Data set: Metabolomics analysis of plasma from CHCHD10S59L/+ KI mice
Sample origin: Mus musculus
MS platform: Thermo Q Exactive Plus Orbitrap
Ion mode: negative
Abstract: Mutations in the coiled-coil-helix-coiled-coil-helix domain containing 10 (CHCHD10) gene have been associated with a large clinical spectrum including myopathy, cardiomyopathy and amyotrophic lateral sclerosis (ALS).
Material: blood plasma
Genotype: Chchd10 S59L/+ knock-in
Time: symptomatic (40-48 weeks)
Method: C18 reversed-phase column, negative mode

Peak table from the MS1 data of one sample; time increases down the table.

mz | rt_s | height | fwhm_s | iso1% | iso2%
203.128 | 637 | 7.3e4 | 3 | - | -
264.935 | 637 | 5.3e4 | 55 | - | -
286.167 | 637 | 6.9e4 | 4 | - | -
425.910 | 637 | 5.3e4 | 38 | - | -
255.160 | 638 | 7.3e4 | 5 | - | -
163.977 | 638 | 6.4e4 | 11 | - | -
332.922 | 638 | 5.7e4 | 21 | - | -
345.192 | 638 | 5.4e4 | 7 | - | -
313.166 | 639 | 1.3e5 | 5 | - | -
199.134 | 639 | 8.7e4 | 3 | - | -
273.171 | 639 | 7.6e4 | 6 | - | -
321.133 | 639 | 7.4e4 | 4 | - | -
253.093 | 640 | 9.5e4 | 15 | - | -
268.117 | 640 | 6.8e4 | 3 | - | -
342.229 | 640 | 9.2e4 | 4 | - | -
303.218 | 640 | 6.9e4 | 6 | - | -
259.155 | 640 | 2.3e5 | 4 | 14 | -
377.120 | 640 | 2.1e5 | 4 | - | -
445.107 | 641 | 9.2e4 | 3 | - | -
371.103 | 641 | 7.6e4 | 4 | - | -
196.134 | 641 | 1.2e5 | 3 | - | -
357.922 | 641 | 6.1e4 | 19 | - | -
235.074 | 642 | 1.8e5 | 4 | - | -
267.144 | 642 | 1.7e5 | 60 | - | -
112.997 | 642 | 8.9e4 | 4 | - | -
244.985 | 642 | 6.0e4 | 11 | - | -
417.214 | 642 | 5.9e4 | 2 | - | -
316.213 | 642 | 1.1e5 | 3 | - | -
115.886 | 642 | 6.1e4 | 9 | - | -
410.861 | 642 | 6.0e4 | 5 | - | -
131.946 | 642 | 5.4e4 | 24 | - | -
114.989 | 642 | 1.5e5 | 49 | - | -
180.989 | 642 | 6.4e4 | 11 | - | -
359.172 | 643 | 1.1e5 | 8 | - | -
320.891 | 643 | 5.4e4 | 3 | - | -
199.097 | 643 | 7.7e4 | 6 | - | -
309.094 | 643 | 7.2e4 | 3 | - | -
469.111 | 643 | 5.6e4 | 18 | - | -
169.086 | 644 | 2.2e5 | 5 | - | -
169.992 | 644 | 8.9e4 | 11 | - | -
257.176 | 644 | 5.5e4 | 8 | - | -
241.106 | 644 | 2.5e5 | 3 | - | -
187.022 | 644 | 6.0e4 | 32 | - | -
388.875 | 645 | 5.6e4 | 3 | - | -
285.171 | 645 | 2.8e5 | 5 | 24 | -
325.166 | 645 | 7.7e4 | 6 | - | -
207.102 | 645 | 6.0e4 | 4 | - | -
329.197 | 645 | 6.6e4 | 6 | - | -
307.153 | 645 | 7.9e4 | 1 | - | -
639.019 | 645 | 6.3e4 | 3 | - | -
436.060 | 645 | 5.7e4 | 4 | - | -
391.045 | 645 | 5.6e4 | 3 | - | -
295.070 | 646 | 2.1e5 | 4 | - | -
469.212 | 646 | 7.3e4 | 2 | - | -
289.053 | 646 | 6.2e4 | 3 | - | -
153.128 | 646 | 1.7e5 | 3 | - | -
253.085 | 646 | 1.7e5 | 3 | - | -
315.054 | 646 | 1.3e5 | 3 | - | -
377.029 | 646 | 1.3e5 | 3 | - | -
321.073 | 646 | 9.6e4 | 3 | - | -
496.027 | 646 | 5.8e4 | 3 | - | -
356.057 | 646 | 5.3e4 | 2 | - | -
475.230 | 646 | 2.7e5 | 2 | 24 | -
453.248 | 646 | 1.9e5 | 3 | 36 | -
503.044 | 646 | 1.7e5 | 4 | - | -
360.052 | 646 | 1.6e5 | 3 | - | -
346.073 | 646 | 1.2e5 | 2 | - | -
363.058 | 646 | 1.2e5 | 3 | - | -
491.195 | 646 | 1.1e5 | 1 | - | -
229.144 | 646 | 1.0e5 | 4 | - | -
259.119 | 646 | 9.6e4 | 4 | - | -
445.017 | 646 | 8.8e4 | 2 | - | -
297.067 | 646 | 6.9e4 | 2 | - | -
310.203 | 646 | 6.5e4 | 3 | - | -
509.061 | 646 | 1.5e5 | 3 | - | -
497.212 | 646 | 1.5e5 | 2 | - | -
317.054 | 646 | 1.4e5 | 3 | - | -
207.066 | 646 | 1.3e5 | 5 | - | -
571.032 | 647 | 8.4e4 | 4 | - | -
385.042 | 647 | 8.1e4 | 4 | - | -
383.042 | 647 | 7.0e4 | 4 | - | -
115.952 | 647 | 5.9e4 | 7 | - | -
320.887 | 647 | 5.8e4 | 3 | - | -
431.045 | 647 | 5.5e4 | 4 | - | -
319.050 | 647 | 5.5e4 | 3 | - | -
401.123 | 647 | 1.1e5 | 11 | - | -
114.989 | 647 | 1.5e5 | 9 | - | -
577.049 | 647 | 7.5e4 | 4 | - | -
371.208 | 648 | 7.9e4 | 7 | - | -
143.070 | 648 | 7.6e4 | 17 | - | -
213.982 | 648 | 6.2e4 | 11 | - | -
210.083 | 648 | 5.9e4 | 26 | - | -
263.127 | 648 | 5.7e4 | 8 | - | -
328.213 | 648 | 5.5e4 | 2 | - | -
275.151 | 648 | 5.3e4 | 3 | - | -
221.082 | 648 | 1.8e5 | 4 | - | -
259.192 | 648 | 1.1e5 | 5 | - | -
439.196 | 649 | 7.4e4 | 7 | - | -
381.192 | 649 | 5.3e4 | 7 | - | -
245.140 | 649 | 2.6e5 | 8 | 17 | -
309.132 | 649 | 2.0e5 | 4 | - | -
241.072 | 649 | 6.0e4 | 5 | - | -
273.171 | 650 | 9.3e4 | 2 | - | -
130.928 | 650 | 5.5e4 | 13 | - | -
192.945 | 650 | 5.5e4 | 5 | - | -
258.936 | 650 | 1.7e5 | 6 | - | -
144.961 | 650 | 1.5e5 | 6 | - | -
335.148 | 650 | 1.4e5 | 3 | - | -
324.927 | 650 | 6.7e4 | 4 | - | -
385.939 | 650 | 7.3e4 | 11 | - | -
343.188 | 650 | 5.4e4 | 8 | - | -
190.948 | 650 | 2.8e5 | 6 | - | -
359.208 | 650 | 1.2e5 | 6 | - | -
430.929 | 651 | 5.4e4 | 16 | - | -
256.939 | 651 | 2.7e5 | 7 | - | -
360.240 | 651 | 9.5e4 | 3 | - | -
417.214 | 651 | 2.6e5 | 4 | 23 | -
303.008 | 651 | 5.6e4 | 7 | - | -
453.927 | 651 | 5.3e4 | 3 | - | -
206.988 | 651 | 6.0e4 | 2 | - | -
314.198 | 652 | 1.6e5 | 3 | - | -
299.149 | 652 | 1.2e5 | 5 | - | -
389.182 | 652 | 9.6e4 | 4 | - | -
324.180 | 652 | 8.1e4 | 3 | - | -
196.022 | 652 | 5.6e4 | 9 | - | -
148.949 | 652 | 5.3e4 | 10 | - | -
339.182 | 652 | 1.4e5 | 4 | - | -
300.182 | 652 | 6.8e4 | 8 | - | -
287.187 | 652 | 6.8e4 | 7 | - | -
335.109 | 652 | 5.9e4 | 3 | - | -
200.881 | 652 | 5.4e4 | 21 | - | -
267.122 | 652 | 2.2e5 | 4 | - | -
292.987 | 652 | 5.6e4 | 17 | - | -
231.160 | 653 | 1.1e5 | 3 | - | -
305.082 | 653 | 1.2e5 | 4 | - | -
517.229 | 653 | 6.9e4 | 3 | - | -
367.136 | 653 | 6.1e4 | 4 | - | -
331.177 | 653 | 1.7e5 | 5 | 22 | -
361.224 | 653 | 5.6e4 | 9 | - | -
259.155 | 654 | 2.0e5 | 8 | - | -
217.144 | 654 | 6.6e4 | 7 | - | -
303.182 | 654 | 1.5e5 | 4 | - | -
114.989 | 654 | 1.5e5 | 3 | - | -
337.125 | 654 | 7.1e4 | 4 | - | -
269.138 | 655 | 2.1e5 | 3 | 14 | -
180.899 | 655 | 6.1e4 | 11 | - | -
272.187 | 655 | 1.5e5 | 4 | - | -
255.124 | 655 | 1.5e5 | 4 | - | -
388.271 | 655 | 9.9e4 | 5 | - | -
344.245 | 655 | 6.9e4 | 3 | - | -
311.082 | 655 | 6.6e4 | 3 | - | -
324.883 | 655 | 5.5e4 | 3 | - | -
317.099 | 655 | 1.5e5 | 3 | - | -
295.156 | 655 | 9.1e4 | 4 | - | -
183.138 | 656 | 2.4e5 | 4 | - | -
235.020 | 656 | 1.3e5 | 73 | - | -
373.187 | 656 | 7.2e4 | 3 | - | -
387.141 | 656 | 9.6e4 | 3 | - | -
255.160 | 656 | 5.7e4 | 8 | - | -
385.086 | 656 | 5.4e4 | 3 | - | -
320.890 | 656 | 6.6e4 | 9 | - | -
275.187 | 657 | 1.1e5 | 4 | - | -
256.847 | 657 | 5.5e4 | 29 | - | -
115.932 | 657 | 1.2e5 | 2 | - | -
112.997 | 657 | 9.1e4 | 2 | - | -
115.887 | 657 | 5.6e4 | 7 | - | -
326.138 | 657 | 5.5e4 | 4 | - | -
514.126 | 657 | 2.4e5 | 4 | 19 | -
92.928 | 657 | 1.4e5 | 12 | - | -
450.082 | 657 | 6.7e4 | 3 | - | -
400.133 | 657 | 6.5e4 | 4 | - | -
326.129 | 657 | 2.8e5 | 4 | 14 | -
225.150 | 657 | 1.8e5 | 4 | - | -
387.099 | 657 | 1.2e5 | 3 | - | -
576.097 | 657 | 1.1e5 | 4 | - | -
257.176 | 657 | 9.2e4 | 7 | - | -
337.187 | 657 | 6.5e4 | 3 | - | -
130.928 | 657 | 6.1e4 | 12 | - | -
345.229 | 657 | 5.4e4 | 3 | - | -
508.109 | 658 | 2.2e5 | 3 | - | -
507.342 | 658 | 2.1e5 | 2 | 31 | -
278.153 | 658 | 1.9e5 | 3 | - | -
114.989 | 658 | 1.5e5 | 3 | - | -
371.104 | 658 | 1.5e5 | 3 | - | -
332.146 | 658 | 1.3e5 | 3 | - | -
382.095 | 658 | 9.7e4 | 3 | - | -
163.897 | 658 | 8.8e4 | 2 | - | -
412.089 | 658 | 7.2e4 | 3 | - | -
436.110 | 658 | 7.0e4 | 3 | - | -
390.107 | 658 | 6.5e4 | 3 | - | -
356.157 | 658 | 6.4e4 | 4 | - | -
141.091 | 658 | 5.4e4 | 5 | - | -
485.360 | 658 | 5.3e4 | 3 | - | -
394.116 | 658 | 1.3e5 | 3 | - | -
145.924 | 658 | 1.3e5 | 2 | - | -
575.330 | 658 | 1.2e5 | 2 | - | -
320.157 | 658 | 1.1e5 | 3 | - | -
582.114 | 658 | 1.0e5 | 3 | - | -
644.085 | 658 | 7.4e4 | 3 | - | -
441.125 | 658 | 1.0e5 | 2 | - | -
112.972 | 658 | 9.0e4 | 3 | - | -
280.150 | 658 | 7.5e4 | 2 | - | -
334.139 | 658 | 7.3e4 | 12 | - | -
380.157 | 658 | 6.7e4 | 3 | - | -
199.097 | 658 | 6.7e4 | 5 | - | -
117.924 | 658 | 2.6e5 | 130 | - | -
309.132 | 658 | 2.5e5 | 4 | - | -
368.123 | 658 | 1.0e5 | 4 | - | -
321.148 | 659 | 6.5e4 | 8 | - | -
307.159 | 659 | 5.7e4 | 9 | - | -
229.003 | 659 | 5.4e4 | 6 | - | -
282.172 | 659 | 5.4e4 | 3 | - | -
100.925 | 659 | 2.7e5 | 65 | - | -
181.048 | 659 | 5.5e4 | 2 | - | -
92.928 | 659 | 1.4e5 | 2 | - | -
114.989 | 660 | 1.8e5 | 11 | - | -
329.245 | 660 | 1.5e5 | 3 | - | -
314.198 | 660 | 1.4e5 | 3 | - | -
377.120 | 660 | 7.9e4 | 3 | - | -
345.055 | 660 | 6.4e4 | 4 | - | -
394.297 | 660 | 5.8e4 | 3 | - | -
253.075 | 660 | 1.1e5 | 5 | - | -
279.122 | 661 | 9.7e4 | 4 | - | -
300.182 | 661 | 7.8e4 | 4 | - | -
315.182 | 661 | 7.5e4 | 5 | - | -
233.116 | 661 | 1.1e5 | 4 | - | -
531.246 | 661 | 1.1e5 | 3 | - | -
217.144 | 661 | 7.2e4 | 3 | - | -
273.135 | 662 | 1.7e5 | 6 | - | -
373.187 | 662 | 1.2e5 | 5 | - | -
325.145 | 662 | 1.2e5 | 2 | - | -
309.171 | 662 | 1.0e5 | 5 | - | -
185.118 | 662 | 6.2e4 | 8 | - | -
209.154 | 662 | 2.8e5 | 3 | - | -
321.132 | 662 | 1.8e5 | 3 | - | -
273.208 | 662 | 1.5e5 | 6 | - | -
115.887 | 662 | 5.7e4 | 6 | - | -
385.119 | 662 | 5.5e4 | 3 | - | -
391.136 | 662 | 2.2e5 | 4 | - | -
389.120 | 662 | 5.7e4 | 3 | - | -
352.029 | 663 | 8.9e4 | 9 | - | -
459.123 | 663 | 7.0e4 | 3 | - | -
136.931 | 663 | 5.8e4 | 7 | - | -
272.187 | 663 | 1.4e5 | 4 | - | -
273.171 | 663 | 1.2e5 | 4 | - | -
357.192 | 663 | 1.1e5 | 9 | - | -
305.099 | 663 | 6.3e4 | 5 | - | -
304.213 | 664 | 1.1e5 | 3 | - | -
385.224 | 664 | 6.1e4 | 4 | - | -
290.029 | 664 | 1.4e5 | 10 | - | -
269.140 | 665 | 1.2e5 | 7 | - | -
320.887 | 665 | 7.1e4 | 3 | - | -
185.081 | 665 | 8.8e4 | 8 | - | -
339.181 | 665 | 7.2e4 | 4 | - | -
359.256 | 665 | 6.1e4 | 4 | - | -
321.169 | 665 | 5.6e4 | 6 | - | -
299.187 | 666 | 2.1e5 | 5 | - | -
453.211 | 666 | 1.2e5 | 7 | - | -
430.929 | 666 | 5.5e4 | 11 | - | -
211.097 | 666 | 9.9e4 | 5 | - | -
352.854 | 666 | 5.8e4 | 11 | - | -
358.207 | 666 | 5.7e4 | 8 | - | -
338.050 | 666 | 5.6e4 | 5 | - | -
255.160 | 666 | 2.5e5 | 4 | - | -
115.887 | 667 | 5.4e4 | 6 | - | -
213.038 | 667 | 5.8e4 | 23 | - | -
146.923 | 667 | 1.2e5 | 12 | - | -
223.134 | 667 | 5.9e4 | 4 | - | -
285.171 | 668 | 2.6e5 | 4 | - | -
115.907 | 668 | 1.2e5 | 4 | - | -
249.090 | 668 | 8.7e4 | 3 | - | -
281.119 | 668 | 7.9e4 | 3 | - | -
349.164 | 669 | 7.9e4 | 5 | - | -
191.107 | 669 | 1.5e5 | 2 | - | -
328.185 | 669 | 8.3e4 | 3 | - | -
455.089 | 669 | 1.7e5 | 3 | - | -
449.072 | 669 | 1.4e5 | 3 | - | -
413.217 | 669 | 9.8e4 | 12 | - | -
309.086 | 669 | 7.8e4 | 2 | - | -
523.077 | 669 | 6.9e4 | 3 | - | -
174.121 | 669 | 5.5e4 | 7 | - | -
357.204 | 669 | 2.3e5 | 8 | - | -
381.085 | 669 | 1.9e5 | 3 | 17 | -
214.145 | 669 | 1.0e5 | 4 | - | -
517.060 | 669 | 6.8e4 | 4 | - | -
389.219 | 669 | 6.1e4 | 13 | - | -
327.218 | 670 | 2.2e5 | 8 | - | -
351.052 | 670 | 9.0e4 | 4 | - | -
331.070 | 670 | 6.0e4 | 4 | - | -
591.065 | 670 | 5.9e4 | 2 | - | -
311.151 | 670 | 5.6e4 | 3 | - | -
379.186 | 670 | 7.4e4 | 8 | - | -
385.119 | 670 | 6.5e4 | 3 | - | -
355.175 | 670 | 5.3e4 | 7 | - | -
346.297 | 670 | 1.2e5 | 6 | - | -
465.209 | 670 | 9.4e4 | 8 | - | -
459.124 | 670 | 7.3e4 | 4 | - | -
127.039 | 670 | 5.3e4 | 29 | - | -
287.187 | 670 | 2.9e5 | 4 | 16 | -
397.221 | 670 | 2.1e5 | 9 | - | -
391.136 | 670 | 2.0e5 | 3 | 20 | -
415.234 | 670 | 7.5e4 | 5 | - | -
241.072 | 670 | 5.5e4 | 21 | - | -
241.054 | 671 | 1.2e5 | 8 | - | -
231.151 | 671 | 1.0e5 | 2 | - | -
325.202 | 671 | 5.7e4 | 9 | - | -
324.152 | 671 | 1.1e5 | 4 | - | -
241.106 | 671 | 9.2e4 | 9 | - | -
320.888 | 671 | 7.1e4 | 12 | - | -
292.987 | 671 | 6.4e4 | 15 | - | -
270.208 | 672 | 2.7e5 | 3 | 20 | -
395.206 | 672 | 5.7e4 | 9 | - | -
325.145 | 672 | 9.9e4 | 3 | - | -
200.046 | 672 | 5.9e4 | 11 | - | -
115.886 | 672 | 5.4e4 | 5 | - | -
301.203 | 672 | 9.8e4 | 3 | - | -
239.129 | 672 | 9.1e4 | 6 | - | -
214.051 | 672 | 7.8e4 | 4 | - | -
328.213 | 672 | 7.0e4 | 5 | - | -
112.972 | 672 | 1.7e5 | 6 | - | -
115.932 | 672 | 1.5e5 | 1 | - | -
342.229 | 672 | 7.2e4 | 9 | - | -
267.031 | 672 | 7.0e4 | 8 | - | -
253.145 | 673 | 2.6e5 | 4 | - | -
255.122 | 673 | 1.6e5 | 3 | - | -
275.127 | 673 | 6.0e4 | 4 | - | -
353.172 | 673 | 5.5e4 | 4 | - | -
130.965 | 673 | 9.1e4 | 36 | - | -
244.986 | 673 | 8.3e4 | 6 | - | -
306.172 | 673 | 5.4e4 | 3 | - | -
326.904 | 673 | 2.2e5 | 55 | - | -
259.155 | 673 | 9.2e4 | 9 | - | -
232.932 | 673 | 5.5e4 | 34 | - | -
254.148 | 673 | 5.4e4 | 3 | - | -
303.008 | 673 | 5.3e4 | 39 | - | -
462.880 | 674 | 8.1e4 | 15 | - | -
346.232 | 674 | 7.6e4 | 2 | - | -
388.875 | 674 | 5.6e4 | 20 | - | -
329.176 | 674 | 1.7e5 | 3 | - | -
456.862 | 674 | 5.7e4 | 42 | - | -
267.161 | 674 | 5.5e4 | 4 | - | -
287.151 | 674 | 1.8e5 | 4 | 23 | -
397.164 | 674 | 5.7e4 | 3 | - | -
241.145 | 675 | 1.7e5 | 7 | - | -
317.197 | 675 | 1.5e5 | 4 | - | -
200.881 | 675 | 5.7e4 | 31 | - | -
309.133 | 675 | 7.2e4 | 3 | - | -
401.156 | 675 | 1.0e5 | 5 | - | -
303.218 | 675 | 7.6e4 | 4 | - | -
281.138 | 676 | 1.1e5 | 4 | - | -
395.167 | 676 | 5.9e4 | 3 | - | -
387.203 | 676 | 1.3e5 | 4 | 24 | -
334.173 | 676 | 7.0e4 | 5 | - | -
314.924 | 676 | 5.7e4 | 10 | - | -
271.192 | 676 | 5.3e4 | 11 | - | -
323.187 | 676 | 8.4e4 | 3 | - | -
130.928 | 676 | 6.6e4 | 14 | - | -
223.134 | 677 | 6.7e4 | 4 | - | -
487.116 | 677 | 6.7e4 | 4 | - | -
385.224 | 677 | 6.2e4 | 11 | - | -
357.191 | 677 | 9.1e4 | 4 | - | -
237.150 | 677 | 2.5e5 | 3 | - | -
345.123 | 677 | 1.5e5 | 3 | - | -
419.128 | 677 | 1.1e5 | 4 | - | -
292.154 | 677 | 5.5e4 | 2 | - | -
481.099 | 677 | 5.4e4 | 3 | - | -
115.887 | 677 | 5.3e4 | 6 | - | -
270.172 | 677 | 1.8e5 | 3 | - | -
183.138 | 677 | 7.0e4 | 3 | - | -
413.111 | 678 | 8.2e4 | 3 | - | -
303.182 | 678 | 5.3e4 | 7 | - | -
199.134 | 678 | 8.4e4 | 5 | - | -
317.099 | 678 | 7.7e4 | 3 | - | -
196.022 | 678 | 5.9e4 | 21 | - | -
295.117 | 678 | 1.4e5 | 3 | - | -
324.180 | 678 | 9.9e4 | 3 | - | -
337.203 | 679 | 7.5e4 | 5 | - | -
239.129 | 679 | 1.7e5 | 5 | - | -
296.187 | 679 | 1.1e5 | 4 | - | -
267.091 | 679 | 6.9e4 | 8 | - | -
439.154 | 679 | 5.6e4 | 2 | - | -
115.907 | 679 | 9.2e4 | 2 | - | -
112.972 | 680 | 9.3e4 | 2 | - | -
243.124 | 680 | 8.9e4 | 9 | - | -
273.171 | 680 | 6.7e4 | 7 | - | -
241.156 | 680 | 1.0e5 | 3 | - | -
112.997 | 680 | 9.3e4 | 3 | - | -
255.160 | 680 | 8.9e4 | 4 | - | -
417.214 | 680 | 7.3e4 | 5 | - | -
155.143 | 681 | 1.7e5 | 6 | - | -
313.203 | 681 | 1.5e5 | 6 | - | -
417.107 | 681 | 6.1e4 | 3 | - | -
541.126 | 681 | 2.0e5 | 4 | 25 | -
535.109 | 681 | 1.5e5 | 4 | - | -
283.192 | 681 | 1.2e5 | 9 | - | -
603.097 | 681 | 1.0e5 | 3 | - | -
671.085 | 681 | 6.5e4 | 4 | - | -
467.122 | 681 | 2.0e5 | 3 | - | -
342.229 | 681 | 1.4e5 | 5 | - | -
415.107 | 681 | 9.6e4 | 2 | - | -
